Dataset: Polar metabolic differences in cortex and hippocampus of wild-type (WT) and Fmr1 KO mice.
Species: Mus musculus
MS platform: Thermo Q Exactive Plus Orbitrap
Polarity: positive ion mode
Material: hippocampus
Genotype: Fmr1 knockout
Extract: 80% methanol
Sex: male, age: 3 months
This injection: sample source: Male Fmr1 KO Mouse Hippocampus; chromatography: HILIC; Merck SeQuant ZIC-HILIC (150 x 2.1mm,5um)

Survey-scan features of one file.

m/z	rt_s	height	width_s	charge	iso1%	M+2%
989.114	821	1.5e5	36	-	-	-
691.943	821	1.2e5	20	-	-	-
737.870	821	1.1e5	18	-	-	-
310.087	821	8.0e4	115	-	-	-
83.015	821	6.2e4	16	-	-	-
757.082	822	1.1e5	26	-	-	-
885.102	822	7.8e4	13	-	-	-
111.044	822	6.7e4	35	-	-	-
107.071	822	5.5e4	18	-	-	-
934.052	824	3.0e5	13	-	-	-
932.887	824	1.4e5	38	-	-	-
166.086	824	7.1e4	28	-	-	-
80.050	824	5.8e4	26	-	-	-
109.101	825	6.3e4	26	-	-	-
932.940	827	1.5e5	20	-	-	-
183.186	827	1.0e5	23	-	-	-
277.199	827	5.3e4	6	-	-	-
201.972	827	5.1e4	7	-	-	-
710.078	828	1.1e5	13	-	-	-
989.818	828	8.4e4	17	-	-	-
99.092	828	6.4e4	23	-	-	-
177.958	828	6.2e4	12	-	-	-
989.935	830	8.9e4	7	-	-	-
156.158	830	8.6e4	42	-	-	-
883.732	831	1.2e5	10	-	-	-
428.275	831	8.4e4	25	-	-	-
111.056	831	6.8e4	19	-	-	-
156.102	831	5.7e4	12	-	-	-
987.583	833	1.2e5	51	-	-	-
230.125	833	9.6e4	28	-	-	-
738.073	833	7.4e4	12	-	-	-
213.160	833	5.7e4	22	-	-	-
932.775	834	1.2e5	35	-	-	-
161.980	834	7.2e4	23	-	-	-
756.880	836	8.3e4	19	-	-	-
884.788	837	2.4e5	12	-	-	-
884.420	837	2.1e5	20	-	-	-
987.641	837	8.0e4	9	-	-	-
125.071	837	6.5e4	15	-	-	-
159.100	837	5.3e4	13	-	-	-
990.057	839	1.2e5	7	-	-	-
138.055	839	7.3e4	26	-	-	-
85.077	839	7.1e4	26	-	-	-
814.879	840	1.1e5	13	-	-	-
811.875	841	4.7e5	19	3	79	-
762.261	841	1.9e5	16	-	-	-
938.092	841	1.0e5	12	-	-	-
869.723	843	4.1e5	9	-	-	-
716.361	843	1.8e5	6	-	-	-
813.475	843	1.3e5	13	1	75	-
764.136	843	1.3e5	22	-	-	-
871.082	843	1.2e5	12	-	-	-
760.194	843	8.1e4	20	-	-	-
761.135	844	5.2e5	16	-	-	-
761.446	844	5.2e5	15	-	-	-
811.742	844	3.4e5	13	-	-	-
716.715	844	2.5e5	16	-	-	-
762.509	844	2.3e5	7	-	-	-
761.009	844	2.3e5	12	-	-	-
676.786	844	1.6e5	15	-	-	-
762.634	844	1.4e5	10	-	-	-
936.855	844	1.4e5	15	-	-	-
871.439	844	1.1e5	16	-	-	-
812.407	844	1.0e5	31	-	-	-
756.815	844	1.0e5	15	-	-	-
763.949	844	8.3e4	10	-	-	-
761.322	846	9.1e5	15	1	26	-
761.197	846	7.5e5	15	-	-	-
761.259	846	7.5e5	12	-	-	-
761.383	846	6.8e5	17	1	28	-
761.072	846	4.2e5	6	2	73	-
716.655	846	3.3e5	16	-	-	-
716.597	846	3.0e5	17	-	-	-
716.539	846	3.0e5	16	-	-	-
716.479	846	2.6e5	20	-	-	-
764.074	846	1.6e5	16	-	-	-
811.676	846	1.6e5	9	-	-	-
764.201	846	1.5e5	10	-	-	-
871.298	846	1.2e5	13	-	-	-
709.889	846	1.2e5	23	-	-	-
936.932	846	1.1e5	13	-	-	-
676.951	846	9.9e4	15	-	-	-
102.013	846	6.8e4	19	-	-	-
812.009	847	6.8e5	17	1	34	-
811.943	847	6.2e5	12	1	23	-
811.809	847	3.5e5	20	3	187	-
813.210	847	3.1e5	10	-	-	-
869.937	847	3.0e5	17	-	-	-
870.080	847	2.9e5	13	-	-	-
870.008	847	2.8e5	15	-	-	-
716.774	847	2.3e5	15	-	-	-
716.421	847	2.2e5	7	-	-	-
813.343	847	2.2e5	16	-	-	-
871.153	847	2.0e5	15	-	-	-
813.410	847	1.8e5	22	-	-	-
764.012	847	1.7e5	13	-	-	-
870.222	847	1.7e5	10	-	-	-
936.779	847	1.7e5	12	-	-	-
870.150	847	1.6e5	15	-	-	-
212.091	847	7.9e4	16	-	-	-
812.076	849	6.9e5	13	1	32	-
813.143	849	2.8e5	13	-	-	-
869.795	849	2.3e5	16	-	-	-
869.868	849	2.1e5	17	-	-	-
812.275	849	2.1e5	17	-	-	-
810.807	849	1.5e5	12	-	-	-
815.013	849	1.4e5	9	-	-	-
762.819	849	1.3e5	13	-	-	-
756.947	849	1.1e5	19	-	-	-
764.264	849	1.1e5	25	-	-	-
761.759	849	1.0e5	19	-	-	-
761.634	850	2.2e5	12	-	-	-
762.573	850	1.9e5	19	-	-	-
812.342	850	1.8e5	35	-	-	-
884.999	850	1.1e5	20	-	-	-
717.890	850	8.4e4	13	-	-	-
761.509	852	4.4e5	17	-	-	-
815.078	852	1.1e5	18	-	-	-
112.051	852	7.7e4	9	-	-	-
873.080	852	7.0e4	13	-	-	-
716.832	853	2.1e5	23	-	-	-
762.447	853	1.8e5	25	-	-	-
936.624	853	1.4e5	16	-	-	-
884.523	855	2.3e5	12	-	-	-
99.092	855	6.3e4	15	-	-	-
739.837	856	7.2e4	15	-	-	-
884.893	857	2.1e5	18	-	-	-
934.163	857	1.3e5	16	-	-	-
813.277	857	1.3e5	28	-	-	-
840.400	857	1.0e5	26	-	-	-
85.077	857	5.5e4	15	-	-	-
133.101	859	6.5e4	22	-	-	-
709.891	860	8.4e4	12	-	-	-
201.973	862	5.3e4	16	-	-	-
840.448	863	1.6e5	16	-	-	-
258.243	863	5.4e4	16	-	-	-
935.162	865	1.3e5	19	-	-	-
934.277	866	1.9e5	7	-	-	-
934.219	866	9.5e4	9	-	-	-
83.086	866	6.3e4	9	-	-	-
219.174	866	5.2e4	16	-	-	-
884.944	868	1.7e5	16	-	-	-
988.291	868	1.1e5	10	-	-	-
136.084	868	4.9e4	10	-	-	-
934.108	869	1.6e5	20	-	-	-
934.995	869	1.0e5	9	-	-	-
161.980	869	7.5e4	89	-	-	-
162.112	869	6.3e4	28	-	-	-
214.099	869	5.9e4	6	-	-	-
884.416	871	1.0e5	26	-	-	-
932.828	871	8.4e4	12	-	-	-
761.070	872	8.4e4	15	-	-	-
987.702	872	7.6e4	12	-	-	-
143.118	872	5.0e4	22	-	-	-
933.441	874	1.0e5	19	-	-	-
709.702	874	8.8e4	7	-	-	-
884.682	875	3.0e5	10	-	-	-
142.123	876	5.1e4	28	-	-	-
932.716	878	7.8e4	18	-	-	-
136.084	878	5.3e4	15	-	-	-
811.808	879	8.0e4	7	-	-	-
380.118	879	6.2e4	7	-	-	-
348.070	881	4.9e4	25	-	-	-
934.163	884	1.2e5	12	-	-	-
81.070	884	4.4e4	12	-	-	-
120.081	887	4.4e4	7	-	-	-
111.117	887	4.0e4	10	-	-	-
988.819	888	3.7e5	16	-	-	-
987.763	888	7.9e4	10	-	-	-
932.996	890	1.1e5	13	-	-	-
693.842	890	7.0e4	12	-	-	-
99.092	891	7.3e4	31	-	-	-
85.076	891	6.9e4	10	-	-	-
987.464	891	6.1e4	15	-	-	-
76.076	891	5.8e4	22	-	-	-
884.471	893	1.6e5	26	-	-	-
177.958	893	6.1e4	61	-	-	-
935.052	893	6.1e4	19	-	-	-
243.185	893	5.6e4	12	-	-	-
812.275	893	5.1e4	12	-	-	-
884.734	894	2.5e5	20	-	-	-
761.131	894	1.0e5	10	-	-	-
883.839	894	7.6e4	12	-	-	-
709.701	894	7.0e4	13	-	-	-
241.180	894	4.7e4	12	-	-	-
159.100	895	5.1e4	22	-	-	-
129.066	897	4.4e4	15	-	-	-
693.593	898	1.4e5	12	-	-	-
934.220	898	1.1e5	18	-	-	-
840.699	898	1.1e5	15	-	-	-
113.060	898	5.1e4	31	-	-	-
840.651	900	7.8e4	10	-	-	-
667.956	900	6.1e4	13	-	-	-
184.181	900	4.8e4	13	-	-	-
212.085	900	4.5e4	19	-	-	-
218.211	900	4.1e4	13	-	-	-
884.997	901	1.3e5	18	-	-	-
105.074	903	7.4e4	113	-	-	-
935.107	903	5.9e4	12	-	-	-
127.087	903	5.1e4	26	-	-	-
933.383	904	6.2e4	12	-	-	-
214.099	906	6.0e4	42	-	-	-
160.170	906	5.8e4	10	-	-	-
253.216	906	4.8e4	16	-	-	-
884.840	907	2.5e5	32	-	-	-
812.010	907	1.0e5	16	-	-	-
988.289	909	8.9e4	26	-	-	-
76.076	909	5.8e4	16	-	-	-
118.091	909	5.4e4	10	-	-	-
219.174	909	4.8e4	18	-	-	-
933.663	910	4.4e5	13	-	-	-
932.718	910	1.1e5	25	-	-	-
932.607	910	9.1e4	10	3	155	-
933.496	912	1.6e5	18	-	-	-
840.599	912	7.7e4	19	-	-	-
934.164	913	1.4e5	37	-	-	-
882.310	914	6.1e4	13	-	-	-
115.095	914	5.3e4	22	-	-	-
145.108	916	6.6e4	37	-	-	-
99.092	916	6.3e4	19	-	-	-
884.577	917	2.5e5	13	-	-	-
840.498	917	1.4e5	35	-	-	-
716.538	917	8.6e4	9	-	-	-
988.348	919	1.9e5	15	-	-	-
840.549	919	7.5e4	7	-	-	-
158.083	919	6.8e4	26	-	-	-
988.878	920	2.7e5	12	-	-	-
932.773	920	1.0e5	18	-	-	-
85.077	920	4.9e4	53	-	-	-
240.142	920	4.7e4	25	-	-	-
840.348	923	1.1e5	9	-	-	-
710.076	923	6.8e4	9	-	-	-
139.075	925	4.1e4	16	-	-	-
884.630	926	2.5e5	20	-	-	-
840.649	926	1.3e5	15	-	-	-
932.884	926	8.0e4	13	-	-	-
987.760	928	1.0e5	12	-	-	-
118.083	928	4.4e4	15	-	-	-
126.055	928	4.3e4	10	-	-	-
241.180	929	4.7e4	18	-	-	-
884.420	931	1.3e5	31	-	-	-
933.442	931	1.0e5	12	-	-	-
987.643	931	4.1e4	10	-	-	-
840.398	932	1.2e5	12	-	-	-
840.449	932	1.2e5	12	-	-	-
988.879	933	2.5e5	19	-	-	-
884.999	933	1.3e5	25	-	-	-
989.055	933	1.0e5	51	-	-	-
184.181	933	5.1e4	7	-	-	-
884.472	935	1.2e5	23	-	-	-
106.087	935	5.2e4	41	-	-	-
348.070	935	4.4e4	18	-	-	-
137.071	936	5.1e4	18	-	-	-
187.096	936	4.5e4	20	-	-	-
112.095	939	5.5e4	15	-	-	-
218.186	939	4.0e4	10	-	-	-
884.682	941	2.8e5	19	-	-	-
158.083	944	7.5e4	16	-	-	-
212.164	944	4.6e4	19	-	-	-
202.217	944	4.2e4	12	-	-	-
159.169	945	7.5e4	75	-	-	-
232.169	945	4.9e4	32	-	-	-
932.884	947	9.2e4	13	-	-	-
172.097	947	4.4e4	18	-	-	-
160.076	948	4.8e4	16	-	-	-
253.216	948	4.4e4	37	-	-	-
144.066	948	4.4e4	7	-	-	-
314.269	951	5.1e4	13	-	-	-
288.196	951	4.6e4	37	-	-	-
176.961	952	5.2e4	28	-	-	-
251.200	952	4.9e4	15	-	-	-
175.131	952	4.6e4	20	-	-	-
840.600	955	8.8e4	23	-	-	-
105.070	955	5.2e4	44	-	-	-
147.169	957	7.6e4	101	-	-	-
118.091	957	5.1e4	10	-	-	-
255.232	958	4.7e4	18	-	-	-
79.022	958	4.7e4	20	-	-	-
130.123	960	4.5e4	26	-	-	-
884.998	961	1.0e5	15	-	-	-
145.134	961	4.4e4	20	-	-	-
180.138	961	3.9e4	7	-	-	-
124.076	963	3.8e4	16	-	-	-
137.071	964	4.8e4	13	-	-	-
109.076	964	4.4e4	16	-	-	-
216.157	967	4.9e4	16	-	-	-
202.216	967	4.0e4	10	-	-	-
933.440	969	8.2e4	12	-	-	-
98.060	970	4.9e4	9	-	-	-
172.097	970	3.7e4	7	-	-	-
840.599	971	1.1e5	10	-	-	-
122.006	971	4.8e4	23	-	-	-
235.185	973	3.7e4	10	-	-	-
125.107	976	5.6e4	16	-	-	-
735.894	976	5.6e4	13	-	-	-
884.735	977	2.4e5	15	-	-	-
710.079	977	6.3e4	9	-	-	-
988.348	983	1.6e5	9	-	-	-
